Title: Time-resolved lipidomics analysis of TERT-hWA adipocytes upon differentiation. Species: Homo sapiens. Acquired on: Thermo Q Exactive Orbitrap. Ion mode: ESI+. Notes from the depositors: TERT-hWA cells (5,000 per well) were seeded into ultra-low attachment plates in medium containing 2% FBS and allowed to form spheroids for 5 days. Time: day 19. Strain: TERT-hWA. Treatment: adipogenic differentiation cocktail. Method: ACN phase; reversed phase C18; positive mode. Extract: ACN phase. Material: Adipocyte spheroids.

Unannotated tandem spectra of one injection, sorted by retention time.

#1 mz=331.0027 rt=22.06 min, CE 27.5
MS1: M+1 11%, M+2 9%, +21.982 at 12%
80.9486:45 98.9848:999 100.9891:24 116.9955:27 159.0421:224 174.9925:68 176.9896:132 178.9021:23

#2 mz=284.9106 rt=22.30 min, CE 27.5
62.9826:370 63.0005:682 80.9486:999 81.0109:162 81.0706:23 90.9773:415 95.0862:25 97.0072:42 98.9848:488 125.0002:588 130.9693:26 148.9357:64 149.0189:37 158.9643:38 159.0421:106 160.9768:863 185.0577:91 186.9925:116 197.0792:23 216.9230:45 221.0344:155 222.9693:744 268.1280:24 283.0265:71

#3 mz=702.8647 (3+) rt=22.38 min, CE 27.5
158.9643:103 226.9519:999 294.9397:57 362.9270:208 430.9138:39

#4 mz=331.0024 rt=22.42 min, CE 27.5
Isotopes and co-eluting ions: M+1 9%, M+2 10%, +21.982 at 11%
80.9486:29 98.9848:999 159.0421:241 174.9926:58 176.9896:122 178.9023:33 237.0477:20

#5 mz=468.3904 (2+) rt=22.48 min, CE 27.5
66.3516:78 66.3535:228 68.4309:30 73.5043:32 80.9485:156 89.0604:738 90.9772:136 92.8932:37 93.9048:32 97.0077:92 107.0708:64 120.3026:32 128.9538:446 133.0863:999 135.1323:34 149.1175:105 158.9643:60 171.4688:35 177.1124:394 178.8999:33 185.2105:34 188.9281:36 195.1227:74 202.6384:32 206.8940:66 216.9230:212 239.1491:119 245.9779:32 264.9290:135 283.1758:716 284.5018:33 350.0948:30 361.4299:32 480.9302:35 708.1978:35 844.1873:43

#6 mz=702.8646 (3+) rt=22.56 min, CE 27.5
158.9645:104 177.1125:22 226.9520:999 294.9393:49 362.9270:215 430.9154:55

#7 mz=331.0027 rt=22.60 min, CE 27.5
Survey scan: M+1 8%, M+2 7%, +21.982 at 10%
80.9486:50 97.0057:21 98.9848:999 100.9890:25 159.0421:265 174.9926:77 176.9896:153 178.9025:24

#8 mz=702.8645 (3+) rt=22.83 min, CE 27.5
158.9643:99 226.9519:999 294.9391:77 362.9269:218 430.9148:48

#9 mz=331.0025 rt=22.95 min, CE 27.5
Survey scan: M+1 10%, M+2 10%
80.9486:53 97.0067:33 98.9848:999 116.9953:36 159.0211:22 159.0420:280 174.9926:62 176.9895:120 178.9024:24 215.0838:24

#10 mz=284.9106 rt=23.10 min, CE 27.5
62.9826:319 63.0005:654 80.9486:999 81.0109:162 90.9773:452 98.9848:534 109.1017:28 123.0421:23 125.0002:546 130.9693:26 148.9358:39 149.0188:43 158.9643:35 159.0419:126 160.9768:932 185.0578:117 186.9924:90 216.9230:54 221.0345:170 222.9693:738 283.0269:49

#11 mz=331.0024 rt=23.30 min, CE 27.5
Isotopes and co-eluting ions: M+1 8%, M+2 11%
80.9485:58 97.0077:36 98.9848:999 100.9890:24 116.9952:29 159.0420:266 174.9926:70 176.9896:136 178.9021:29 215.0836:23 237.0472:30

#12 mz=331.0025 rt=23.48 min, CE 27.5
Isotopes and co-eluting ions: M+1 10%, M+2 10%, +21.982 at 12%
65.9665:63 80.9486:49 97.0076:21 98.9848:999 100.9890:30 116.9952:22 159.0420:233 174.9925:59 176.9896:121 178.9020:29 237.0471:32

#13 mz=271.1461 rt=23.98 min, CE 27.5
57.0708:304 83.0863:25 95.0862:44 97.0087:35 109.1017:49 113.0603:35 119.0861:26 123.0420:25 123.0808:21 123.1173:20 135.0033:143 137.0965:26 147.1172:35 159.0210:999 176.9076:20 177.0314:31 197.0797:51 211.0948:22 215.0836:216 219.0785:208 254.1132:66

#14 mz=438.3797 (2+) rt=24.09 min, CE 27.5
66.4046:57 66.4066:122 71.0863:21 80.9486:133 89.0604:741 90.9774:69 97.0080:46 98.9195:38 107.0708:66 107.9672:49 128.9545:29 129.5103:21 133.0863:945 149.1175:69 151.0969:111 158.9646:86 160.4394:21 175.9539:21 177.1125:201 183.1746:38 195.1230:97 216.9227:123 227.2010:38 239.1493:999 243.9429:24 364.5110:22 564.7238:22

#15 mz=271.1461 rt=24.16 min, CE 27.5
57.0708:323 95.0498:24 95.0862:39 97.0063:33 109.1018:35 113.0602:24 115.0758:20 123.0810:32 123.1173:25 135.0033:136 147.1172:33 159.0209:999 165.1280:22 197.0788:71 203.0658:24 215.0837:232 219.0786:249 254.1127:60

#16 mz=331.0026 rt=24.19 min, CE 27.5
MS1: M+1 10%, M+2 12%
80.9486:56 98.9848:999 100.9891:21 116.9952:22 159.0421:264 174.9926:61 176.9897:105 178.9023:33 237.0468:23

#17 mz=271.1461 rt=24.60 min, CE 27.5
57.0708:333 91.0549:23 95.0861:44 97.0066:72 97.0655:23 101.0603:29 109.1017:46 113.0604:26 135.0033:192 147.1173:32 153.0914:23 159.0210:999 176.9079:33 177.0314:24 197.0795:53 215.0836:224 219.0786:301 229.1972:22 254.1123:39

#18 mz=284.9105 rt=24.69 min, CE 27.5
62.9826:286 63.0005:806 80.9486:860 81.0109:186 90.9773:349 95.0862:28 97.0065:48 98.9848:599 125.0003:643 130.9694:32 148.9357:40 149.0189:29 158.9645:36 159.0421:128 160.9769:999 185.0578:113 186.9925:90 216.9227:46 217.0814:21 221.0345:189 222.9693:867 283.0270:64

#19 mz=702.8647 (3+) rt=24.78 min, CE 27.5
158.9644:108 226.9519:999 294.9394:58 362.9268:226 430.9146:63

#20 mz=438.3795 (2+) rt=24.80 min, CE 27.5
62.9827:25 65.8256:249 71.0864:31 80.9485:73 89.0604:681 90.9773:66 97.0060:52 97.0093:32 98.9194:34 102.1283:21 107.0707:32 107.9673:68 128.9541:22 133.0863:844 149.1177:82 151.0970:93 158.9646:51 177.1124:183 183.1750:33 195.1232:69 216.9228:91 226.9522:21 234.8940:21 239.1494:999 752.0851:21

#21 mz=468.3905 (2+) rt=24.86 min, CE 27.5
66.3673:233 66.3692:59 73.1310:27 80.9487:180 82.9457:52 87.0448:38 89.0604:758 90.9774:123 97.0079:82 102.1285:35 107.0710:43 125.4718:30 128.9538:427 133.0863:999 147.9844:27 149.1176:112 151.0973:27 158.9648:92 177.1127:414 188.9285:53 195.1234:77 206.8946:51 216.9234:220 225.9054:30 239.1499:80 264.9292:71 278.7611:29 283.1757:750 354.0860:28 424.0602:34 626.1342:32 674.5010:30 697.5171:32 819.6727:34 862.6259:30

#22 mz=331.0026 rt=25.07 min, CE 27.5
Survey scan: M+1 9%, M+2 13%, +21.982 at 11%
80.9486:64 98.9848:999 100.9891:29 116.9952:23 159.0421:246 174.9925:51 176.9897:123 178.9022:41 215.0836:21 237.0473:23

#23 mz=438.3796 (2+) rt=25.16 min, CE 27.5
65.8249:238 65.8269:34 80.9486:91 89.0604:739 90.9773:65 97.0073:80 98.9196:20 102.1283:21 107.0709:86 107.9674:61 133.0863:886 149.1177:109 151.0970:77 158.9644:39 175.9548:22 177.1125:185 195.1234:79 198.9569:20 216.9229:48 226.9527:21 227.2009:51 239.1494:999 326.8828:20 605.0773:21 618.0007:20 626.5942:22 700.8147:21 762.6613:26

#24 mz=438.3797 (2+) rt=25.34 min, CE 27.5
65.8260:225 71.0863:22 80.9485:72 87.0449:23 89.0604:680 90.9773:82 97.0071:88 98.9194:29 102.1281:36 107.0708:59 107.9673:83 128.9540:31 133.0863:937 149.1174:93 151.0966:116 158.9645:59 177.1124:235 195.1233:122 216.9229:91 221.1386:39 227.2011:35 239.1493:999 243.9419:35 658.0454:21 764.6652:21

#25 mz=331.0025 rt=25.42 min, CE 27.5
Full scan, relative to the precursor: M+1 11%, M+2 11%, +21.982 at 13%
65.9666:60 80.9486:83 98.9848:999 100.9891:24 116.9953:22 159.0420:233 174.9926:61 176.9896:120 178.9022:47 237.0468:30

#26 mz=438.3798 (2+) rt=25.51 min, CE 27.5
65.8255:277 71.0863:26 80.9486:102 89.0604:747 90.9773:63 97.0082:69 98.9195:41 102.1283:23 107.0707:75 107.9677:43 133.0863:979 149.1175:115 151.0966:84 158.9643:66 175.9543:22 177.1127:195 195.1234:87 216.9229:117 226.9512:35 239.1494:999 239.3327:22 577.1172:22 581.5514:21 755.0193:21 764.8019:20

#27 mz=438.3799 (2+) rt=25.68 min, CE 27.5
66.4058:91 66.4078:68 71.0863:29 80.9486:95 85.1018:22 89.0604:705 90.9773:63 97.0057:42 97.0087:38 98.9197:30 102.1280:37 107.0708:54 107.9673:48 128.9540:25 133.0863:999 149.0237:20 149.1179:88 151.0968:105 158.9646:37 177.1125:192 183.1747:23 195.1233:89 199.5853:21 216.9233:72 226.9518:22 227.2011:46 234.8945:23 239.1494:965 338.1170:20 758.0166:20 772.6536:23 827.5697:20

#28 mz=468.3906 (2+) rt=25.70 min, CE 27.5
66.4070:83 66.4090:221 70.3917:33 80.9486:221 82.6041:30 82.9456:113 89.0604:848 90.9773:132 91.0759:32 97.0079:95 103.1215:30 107.0709:63 108.4636:33 128.9539:391 133.0863:999 149.1175:91 151.0969:46 158.9645:89 170.5494:36 177.1127:348 195.1236:88 206.8947:86 216.9231:257 232.9105:39 239.1494:112 243.5990:33 264.9289:93 278.3753:33 279.6724:34 283.1756:703 378.2468:35 398.9267:33 433.4071:32 626.7256:44 652.5527:33 794.3428:38

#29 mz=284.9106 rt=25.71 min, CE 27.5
62.9826:363 63.0005:845 80.9486:876 81.0110:180 90.9773:399 97.0070:42 98.9848:610 99.0212:23 109.1017:30 123.0422:37 123.0574:22 125.0003:625 148.9356:44 149.0187:40 158.9644:27 159.0420:114 160.9769:999 185.0579:116 186.9926:100 197.0791:29 211.0945:21 216.9234:58 221.0345:202 222.9693:856 268.1283:21 283.0267:59

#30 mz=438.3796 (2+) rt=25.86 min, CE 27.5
66.4072:167 71.0864:36 80.9485:92 89.0604:881 90.9773:93 93.6077:22 97.0067:49 98.9194:23 102.1283:32 107.0709:66 107.9674:73 133.0863:989 149.1176:134 151.0968:108 158.9645:77 177.1124:199 183.1745:26 195.1236:98 211.6730:20 216.9229:97 226.9516:36 227.2009:34 239.1494:999 243.9422:37 417.6184:21 707.5553:23

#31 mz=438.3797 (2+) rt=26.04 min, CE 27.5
66.4063:117 66.4082:25 71.0864:25 80.9486:91 89.0604:695 90.9772:50 97.0061:26 98.9198:23 102.1284:21 107.0707:44 107.9675:51 133.0863:931 149.1174:127 151.0969:86 158.9646:58 177.1126:162 183.1749:26 195.1228:88 216.9231:67 221.1384:26 227.2008:32 239.1494:999 533.3721:22 842.4235:23

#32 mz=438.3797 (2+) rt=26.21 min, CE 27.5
66.4060:50 66.4080:113 78.7592:22 80.9486:95 89.0604:640 90.9773:83 97.0057:32 97.0089:33 98.9200:24 107.0708:60 107.9673:66 133.0863:999 149.1177:65 151.0968:109 158.9645:58 177.1127:134 183.1747:30 195.1228:82 216.9231:89 226.9521:31 227.2010:46 239.1494:927 285.0810:20 581.9120:21 738.4927:20

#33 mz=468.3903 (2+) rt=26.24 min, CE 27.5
66.4077:175 66.4097:79 80.9486:225 82.9456:107 85.0559:32 89.0604:972 90.9774:130 93.9248:33 97.0070:92 107.0709:73 128.9538:290 133.0863:999 149.1176:145 151.0968:45 158.9646:79 168.1319:30 177.1126:390 186.6443:32 188.9280:40 195.1234:78 206.8946:109 216.9229:282 221.1391:62 232.9109:46 239.1494:107 249.8374:32 264.8523:41 264.9293:68 283.1757:735 283.5370:34 346.1221:44 373.4821:37 483.4342:37 514.3594:45 810.8825:43

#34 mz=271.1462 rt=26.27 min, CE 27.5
57.0708:373 59.0499:20 69.0706:23 83.0862:25 95.0498:26 95.0861:47 97.0063:28 97.0092:21 97.0655:20 107.0859:26 109.1017:42 111.0809:20 113.0602:23 123.0421:20 135.0032:154 153.0912:22 159.0209:999 176.9078:37 177.0315:34 197.0792:64 203.0660:33 215.0836:208 219.0785:229 254.1130:49

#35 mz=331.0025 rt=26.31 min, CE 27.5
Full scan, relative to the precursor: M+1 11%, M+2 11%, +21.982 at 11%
65.9674:59 80.9486:76 98.9848:999 100.9890:28 116.9954:31 159.0421:222 174.9926:49 176.9896:128 178.9023:62 215.0830:22 237.0473:26

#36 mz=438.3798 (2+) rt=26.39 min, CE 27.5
62.9826:25 66.4060:34 66.4078:154 80.9486:110 89.0604:678 90.9773:88 97.0070:59 98.9195:32 102.1284:33 107.0708:62 107.9674:52 121.1224:21 133.0863:999 149.1177:125 151.0969:107 158.9643:24 175.9543:20 177.1125:163 183.1744:30 195.1231:74 216.9234:56 226.9520:40 227.2014:51 239.1494:918

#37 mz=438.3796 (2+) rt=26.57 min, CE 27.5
62.9826:22 66.4067:93 66.4086:37 71.0864:36 80.9486:110 85.1021:23 89.0604:670 90.9772:74 97.0078:51 98.9197:23 102.1284:29 107.0708:67 107.9674:64 128.9538:27 133.0863:894 149.1176:71 151.0969:79 158.9646:53 177.1126:187 195.1233:63 216.9228:82 226.9517:28 227.2009:47 239.1493:999 243.9431:23

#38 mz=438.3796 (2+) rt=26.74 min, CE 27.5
65.8620:27 65.8638:194 71.0864:27 80.9487:115 85.1019:21 89.0604:623 90.9773:65 97.0058:36 97.0090:25 98.9196:21 107.0709:47 107.9673:49 133.0863:858 149.1177:94 151.0968:93 158.9646:58 177.1126:149 183.1745:25 195.1233:81 216.9230:60 226.9525:35 227.2006:35 239.1494:999

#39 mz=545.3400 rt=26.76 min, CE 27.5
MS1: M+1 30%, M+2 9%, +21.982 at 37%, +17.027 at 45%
57.0707:36 90.9774:118 97.0077:45 147.9987:24 158.9646:93 178.9022:39 204.9543:28 226.9524:44 227.0472:20 232.9106:119 251.0467:83 272.9417:25 300.8981:29 307.1102:388 363.1727:999 367.1678:50 377.1528:21 419.2354:219 423.2306:287 433.2151:86 471.2683:22 475.2993:29 479.2953:79 489.2774:59

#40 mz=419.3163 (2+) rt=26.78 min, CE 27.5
65.7324:92 65.7344:46 71.0864:462 85.1019:262 97.0076:47 107.0497:999 121.0653:24 149.0237:224 149.0602:150 167.0342:23 191.0708:30 209.0813:44 307.1100:21 363.1725:20
